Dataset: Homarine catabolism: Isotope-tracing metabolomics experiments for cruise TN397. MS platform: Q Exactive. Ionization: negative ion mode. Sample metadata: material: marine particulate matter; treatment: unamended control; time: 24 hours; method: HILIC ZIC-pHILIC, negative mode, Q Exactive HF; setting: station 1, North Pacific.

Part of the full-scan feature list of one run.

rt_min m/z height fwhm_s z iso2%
9.22 149.045 2.6e5 20 - -
9.22 242.104 6.0e4 23 - -
9.22 96.921 4.6e4 13 - -
9.23 132.953 1.3e5 24 - -
9.23 61.004 8.8e4 8 - -
9.23 211.931 4.2e4 37 - -
9.25 210.931 4.4e5 33 - -
9.25 155.910 2.1e5 25 - -
9.25 209.934 1.3e5 24 - -
9.25 244.083 9.3e4 23 - -
9.25 312.909 8.8e4 23 - -
9.25 138.874 7.4e4 28 - -
9.25 395.157 6.5e4 7 - -
9.25 113.060 4.1e4 14 - -
9.26 286.912 1.2e5 31 - -
9.26 135.894 5.6e4 47 - -
9.28 412.148 6.8e4 12 - -
9.28 108.936 4.3e4 33 - -
9.28 159.905 4.0e4 17 - -
9.29 332.916 6.8e4 22 - -
9.29 136.877 6.2e4 28 - -
9.29 258.921 5.0e4 33 - -
9.31 157.908 1.6e5 18 - -
9.32 150.030 5.6e4 38 - -
9.32 188.057 4.5e4 27 - -
9.34 288.909 5.4e4 39 - -
9.34 61.009 4.0e4 6 - -
9.35 61.017 2.4e5 5 - -
9.35 228.070 4.4e4 19 - -
9.37 122.035 2.7e5 9 - -
9.37 330.920 1.4e5 31 - -
9.37 96.921 7.4e4 18 - -
9.37 107.037 6.9e4 17 - -
9.37 137.046 4.7e4 37 - -
9.37 61.010 4.1e4 27 - -
9.37 93.045 3.9e4 18 - -
9.38 128.998 3.9e4 28 - -
9.40 232.925 5.7e4 40 - -
9.45 122.035 2.6e5 6 - -
9.45 61.004 8.2e4 8 - -
9.45 186.044 7.1e4 19 - -
9.45 119.035 4.8e4 33 - -
9.45 116.034 3.9e4 10 - -
9.46 61.005 6.9e4 6 - -
9.46 188.093 6.0e4 23 - -
9.51 94.924 3.9e5 28 - -
9.52 140.047 5.8e4 5 - -
9.52 225.089 5.6e4 24 - -
9.52 96.019 4.3e4 15 - -
9.54 248.054 2.3e5 99 - -
9.54 162.077 9.3e4 17 - -
9.54 172.007 4.3e4 4 - -
9.57 61.036 4.9e4 26 - -
9.57 196.801 4.0e4 15 - -
9.60 61.018 1.9e5 7 - -
9.60 138.066 9.5e4 23 - -
9.60 247.061 5.4e4 42 - -
9.60 213.074 4.1e4 14 - -
9.65 196.065 1.7e5 82 - -
9.71 155.001 1.9e5 47 - -
9.71 107.037 7.3e4 25 - -
9.71 213.089 4.6e4 18 - -
9.75 131.001 5.7e4 6 - -
9.75 88.987 3.9e4 56 - -
9.78 134.035 3.0e5 25 - -
9.78 122.035 2.5e5 43 - -
9.78 174.078 6.8e4 4 - -
9.78 203.093 4.0e4 11 - -
9.83 194.804 4.4e4 74 - -
9.85 112.922 7.0e4 20 - -
9.85 126.903 6.8e4 32 - -
9.86 61.002 9.1e4 14 - -
9.86 187.097 4.9e4 14 - -
9.89 450.140 5.3e4 12 - -
9.92 244.083 1.7e5 12 - -
9.92 132.019 3.9e4 30 - -
9.94 61.017 1.4e5 17 - -
9.94 87.044 1.1e5 30 - -
9.97 108.901 4.6e4 8 - -
10.00 76.987 1.8e5 8 - -
10.00 117.019 6.1e4 13 - -
10.05 99.019 1.0e5 11 - -
10.06 291.067 5.8e4 11 - -
10.08 289.070 1.7e5 13 - -
10.08 105.018 7.4e4 12 - -
10.11 87.972 3.8e5 16 - -
10.11 149.045 3.1e5 13 1 -
10.14 61.003 5.9e4 20 - -
10.15 96.921 7.7e4 57 - -
10.17 91.029 3.5e5 6 1 -
10.17 94.924 3.3e5 14 - -
10.17 99.019 7.6e4 6 - -
10.26 125.945 1.4e5 22 - -
10.26 99.019 9.5e4 6 - -
10.31 91.029 2.8e5 5 - -
10.34 91.029 3.0e5 4 - -
10.34 66.009 2.7e5 4 - -
10.34 134.035 2.2e5 16 - -
10.34 112.998 1.5e5 128 - -
10.34 172.028 1.2e5 16 - -
10.34 80.024 1.2e5 11 - -
10.34 99.019 1.1e5 6 - -
10.34 93.020 5.9e4 16 - -
10.34 195.044 5.2e4 5 - -
10.34 115.014 4.4e4 16 - -
10.34 93.028 4.0e4 11 - -
10.35 94.924 3.1e5 4 - -
10.35 154.017 9.9e4 6 - -
10.40 154.017 1.0e5 8 - -
10.43 91.029 2.9e5 7 - -
10.43 76.987 9.7e4 8 - -
10.43 99.019 9.5e4 8 - -
10.46 94.924 3.4e5 8 - -
10.46 116.001 4.7e4 70 - -
10.46 137.046 4.4e4 8 - -
10.54 94.924 3.1e5 21 - -
10.54 184.007 1.7e5 132 - -
10.56 167.020 2.4e5 11 - -
10.56 543.494 5.2e4 25 - -
10.56 571.992 4.2e4 18 - -
10.57 487.494 4.6e4 19 - -
10.59 99.019 6.7e4 8 - -
10.59 498.992 4.8e4 28 - -
10.61 245.043 1.6e5 10 - -
10.64 108.919 1.9e5 33 - -
10.64 407.990 1.1e5 23 - -
10.64 490.491 8.2e4 16 - -
10.64 519.987 4.3e4 14 - -
10.66 94.924 3.0e5 8 - -
10.66 516.992 6.7e4 22 - -
10.66 96.921 5.6e4 14 - -
10.66 332.479 5.4e4 15 - -
10.67 246.982 1.7e5 32 - -
10.67 135.029 1.1e5 11 - -
10.69 331.480 9.4e4 27 - -
10.69 568.996 5.9e4 13 - -
10.69 513.996 5.3e4 22 - -
10.69 434.491 4.3e4 12 - -
10.70 128.891 3.9e5 91 - -
10.70 277.093 3.3e5 13 1 -
10.70 462.990 2.3e5 28 - -
10.70 106.922 2.0e5 35 - -
10.70 464.987 1.7e5 28 1 -
10.70 199.970 1.1e5 32 - -
10.70 517.990 8.8e4 24 1 -
10.70 357.982 8.6e4 24 - -
10.70 623.997 8.3e4 12 - -
10.70 436.488 8.0e4 16 - -
10.70 382.487 7.2e4 10 - -
10.70 622.998 6.9e4 17 - -
10.70 838.007 6.8e4 16 1 65
10.70 488.493 6.7e4 12 - -
10.70 435.490 6.6e4 17 - -
10.70 624.995 6.0e4 16 - -
10.70 491.489 5.7e4 12 - -
10.70 250.049 5.6e4 62 - -
10.70 96.918 5.5e4 9 - -
10.70 625.994 5.0e4 24 - -
10.70 544.492 4.4e4 22 - -
10.70 567.998 4.2e4 14 - -
10.70 541.497 4.0e4 9 - -
10.72 250.977 2.1e5 27 - -
10.72 61.017 1.5e5 7 - -
10.72 358.980 8.9e4 23 - -
10.72 383.485 7.6e4 21 - -
10.72 597.495 7.0e4 21 1 56
10.72 352.989 5.2e4 26 - -
10.72 405.993 5.0e4 21 - -
10.72 276.480 4.5e4 7 - -
10.72 492.487 4.1e4 11 - -
10.72 97.020 3.9e4 8 - -
10.73 328.485 1.5e5 26 - -
10.73 411.984 1.1e5 25 - -
10.75 596.497 7.4e4 23 - -
10.75 542.495 5.3e4 26 - -
10.75 677.001 4.4e4 8 - -
10.77 125.945 2.8e5 32 - -
10.77 91.966 1.3e5 34 - -
10.77 515.993 9.9e4 16 - -
10.77 110.916 6.7e4 29 - -
10.77 252.974 6.2e4 34 - -
10.78 128.891 4.0e5 5 - -
10.78 144.969 3.9e5 31 - -
10.78 301.983 3.2e5 28 - -
10.78 123.948 2.8e5 32 - -
10.78 303.980 2.4e5 33 - -
10.78 356.983 2.1e5 24 - -
10.78 354.986 2.0e5 25 - -
10.78 329.483 1.7e5 29 - -
10.78 409.987 1.7e5 22 1 -
10.78 299.986 1.5e5 25 - -
10.78 460.993 1.5e5 27 - -
10.78 330.482 1.4e5 32 - -
10.78 463.988 1.2e5 21 - -
10.78 305.977 1.1e5 31 - -
10.78 327.486 1.0e5 14 - -
10.78 461.992 9.4e4 25 - -
10.78 437.487 9.3e4 9 - -
10.78 408.988 9.3e4 10 - -
10.78 466.984 8.9e4 25 - -
10.78 489.492 8.7e4 8 - -
10.78 836.011 7.8e4 20 1 -
10.78 622.000 7.7e4 10 - -
10.78 381.488 7.4e4 18 - -
10.78 570.994 7.1e4 11 - -
10.78 384.483 6.9e4 13 - -
10.78 353.988 6.5e4 19 - -
10.78 695.334 6.3e4 16 - -
10.78 595.499 5.9e4 21 - -
10.78 438.485 5.7e4 10 - -
10.78 289.070 5.6e4 13 - -
10.78 569.995 5.6e4 23 - -
10.78 146.966 5.5e4 25 - -
10.78 694.668 4.8e4 30 - -
10.78 785.004 4.7e4 7 - -
10.78 658.669 4.3e4 14 - -
10.80 76.987 2.4e5 5 - -
10.80 355.985 1.4e5 25 - -
10.80 127.942 1.0e5 30 - -
10.80 545.490 4.0e4 12 - -
10.84 99.969 7.2e4 79 - -
10.84 128.900 6.7e4 12 - -
10.89 110.925 2.2e5 36 - -
10.89 126.903 1.1e5 15 - -
10.89 114.919 5.5e4 8 - -
10.89 111.926 4.2e4 6 - -
10.91 144.869 2.2e5 7 - -
10.91 100.970 7.5e4 9 - -
10.91 135.894 5.5e4 7 - -
10.91 118.050 4.6e4 10 - -
10.92 94.924 4.2e5 6 - -
10.92 130.956 3.5e5 6 - -
10.92 82.040 3.3e5 5 - -
10.92 146.866 2.5e5 7 - -
10.92 257.939 1.6e5 13 - -
10.92 313.024 1.6e5 5 - -
10.92 112.922 1.5e5 40 - -
10.92 330.920 1.5e5 4 - -
10.92 305.088 1.4e5 14 - -
10.92 92.959 1.3e5 19 - -
10.92 136.891 1.3e5 8 - -
10.92 217.048 1.1e5 11 - -
10.92 108.936 7.2e4 9 - -
10.92 312.909 7.1e4 3 - -
10.92 148.863 7.0e4 7 - -
10.92 132.867 5.3e4 14 - -
10.94 134.894 4.7e5 7 - -
10.94 159.905 1.2e5 4 - -
10.94 182.930 1.2e5 4 - -
10.94 211.931 8.1e4 8 - -
10.94 79.956 6.7e4 15 - -
10.94 126.002 4.2e4 7 - -
10.94 99.008 3.9e4 17 - -
10.95 122.035 3.6e5 6 - -
10.95 209.934 1.3e5 9 - -
10.95 61.036 7.8e4 6 - -
10.95 184.062 7.8e4 13 - -
10.95 210.078 7.3e4 18 - -
10.95 107.037 6.8e4 8 - -
10.95 74.961 5.8e4 26 - -
10.95 203.093 4.7e4 12 - -
10.95 204.089 4.4e4 22 - -
10.97 286.912 1.3e5 23 - -
10.97 61.027 8.7e4 19 - -
10.97 167.836 5.8e4 11 - -
10.97 212.928 5.5e4 8 - -
10.97 259.936 5.2e4 17 - -
10.99 169.833 6.7e4 18 - -
10.99 61.026 6.7e4 16 - -
10.99 61.009 6.1e4 17 - -
10.99 146.054 6.1e4 37 - -
11.00 288.909 8.8e4 12 - -
11.00 130.027 5.0e4 11 - -
11.00 170.833 4.9e4 15 - -
11.02 71.013 4.6e4 11 - -
11.03 101.060 1.6e5 16 - -
11.05 115.003 4.0e4 9 - -
11.06 122.035 3.4e5 9 - -
11.06 186.078 2.1e5 15 - -
11.06 144.056 1.9e5 10 - -
11.06 146.035 1.2e5 6 - -
11.06 183.067 8.4e4 17 - -
11.06 154.061 7.5e4 19 - -
11.06 174.067 6.3e4 12 - -
11.06 142.040 5.6e4 18 - -
11.06 79.029 5.4e4 15 - -
11.06 156.056 5.3e4 19 - -
11.06 188.057 4.8e4 9 - -
11.06 126.030 4.2e4 7 - -
11.08 66.009 2.7e5 14 - -
11.08 213.074 7.1e4 8 - -
11.09 91.021 1.7e5 29 - -
11.09 151.062 5.6e4 16 - -
11.09 176.082 5.0e4 15 - -
11.09 179.057 4.9e4 6 - -
11.11 148.961 6.3e4 19 - -
11.11 156.943 5.9e4 17 - -
11.11 116.034 5.5e4 21 - -
11.11 93.045 4.6e4 9 - -
11.12 161.083 7.6e4 10 - -
11.12 115.029 4.6e4 13 - -
11.12 112.985 4.0e4 16 - -
11.14 235.954 5.7e4 17 - -
11.14 157.011 4.8e4 31 - -
11.16 154.947 3.5e5 20 - -
11.16 95.975 2.5e5 14 - -
11.16 174.954 8.0e4 14 - -
11.16 179.035 5.0e4 6 - -
11.16 207.030 4.7e4 6 - -
11.16 169.098 4.2e4 18 - -
11.17 165.040 9.3e4 17 - -
11.17 78.966 5.7e4 20 - -
11.19 122.035 3.0e5 4 - -
11.19 285.029 7.1e4 7 - -
11.19 140.965 6.6e4 19 - -
11.19 194.939 4.9e4 17 - -
11.19 212.938 4.3e4 16 - -
11.20 232.925 1.2e5 23 - -
11.20 312.131 4.7e4 7 - -
11.22 132.983 8.5e4 17 - -
11.22 61.004 7.6e4 22 - -
11.22 91.039 5.4e4 38 - -
11.22 61.222 4.0e4 10 - -
11.23 116.928 1.7e5 21 - -
11.23 77.968 6.6e4 19 - -
11.23 155.946 4.4e4 14 - -
11.25 173.957 1.3e5 18 - -
11.25 171.138 4.3e4 41 - -
11.28 85.028 4.1e5 18 - -
11.30 80.916 4.6e5 7 - -
11.30 78.918 3.8e5 7 - -
11.30 76.987 2.7e5 7 - -
11.30 146.072 2.0e5 9 - -
11.30 135.067 1.8e5 7 - -
11.30 84.019 1.8e5 9 - -
11.30 202.073 1.6e5 4 - -
11.30 255.233 1.5e5 95 - -
11.30 160.062 1.5e5 6 - -
11.30 179.057 1.3e5 4 - -
11.30 200.094 1.3e5 10 - -
11.30 184.062 1.1e5 11 - -
11.30 174.078 9.9e4 8 - -
11.30 151.062 9.7e4 11 - -
11.30 94.040 9.2e4 7 - -
11.30 185.083 9.1e4 18 - -
11.30 137.046 9.0e4 10 - -
11.30 98.035 8.5e4 23 - -
11.30 191.093 8.4e4 6 - -
11.30 203.094 8.3e4 7 - -
11.30 225.089 7.9e4 12 - -
11.30 191.057 7.5e4 30 - -
11.30 178.062 7.3e4 28 - -
11.30 84.027 5.8e4 26 - -
11.30 151.051 5.0e4 38 - -
11.30 61.037 4.7e4 6 - -
11.31 101.060 1.8e5 82 - -
11.31 215.074 8.7e4 51 - -
11.31 325.031 4.9e4 7 - -
11.33 61.003 1.9e5 10 - -
11.33 94.004 8.6e4 9 - -
11.33 193.014 6.3e4 11 - -
11.34 137.054 4.2e4 9 - -
11.34 137.940 4.0e4 12 - -
11.36 99.019 2.4e5 17 - -
11.36 441.038 2.2e5 12 - -
11.36 280.104 6.2e4 6 - -
11.36 112.039 5.7e4 37 - -
11.36 135.970 5.2e4 48 - -
11.36 85.040 4.1e4 7 - -
11.37 105.045 4.2e5 47 - -
11.37 84.008 2.1e5 193 - -
11.37 76.003 1.6e5 5 - -
11.37 96.056 1.6e5 31 - -
11.37 158.047 8.5e4 23 - -
11.37 115.014 5.7e4 8 - -
11.39 289.055 1.6e5 15 - -
11.39 289.042 1.1e5 14 - -
11.39 88.039 8.3e4 11 - -
11.39 95.060 4.3e4 13 - -
11.39 188.094 4.3e4 11 - -
11.40 557.134 1.4e5 8 - -
11.40 237.062 7.4e4 11 - -
11.40 82.960 5.6e4 48 - -
11.40 442.039 4.9e4 10 - -
11.42 201.040 5.1e4 7 - -
11.43 195.051 9.4e4 11 - -
11.45 115.039 1.3e5 48 - -
11.46 114.055 5.2e4 17 - -
11.46 228.089 4.6e4 13 - -
11.46 93.045 4.6e4 8 - -
11.46 117.020 4.1e4 11 - -
11.48 127.050 1.3e5 13 - -
11.48 156.056 6.8e4 17 - -
11.50 205.072 6.0e4 19 - -
11.50 131.045 5.4e4 6 - -
11.51 97.040 2.4e5 86 - -
11.51 99.019 2.2e5 23 - -
11.51 129.055 1.4e5 13 - -
11.51 193.073 5.6e4 6 - -
11.51 94.040 4.8e4 9 - -
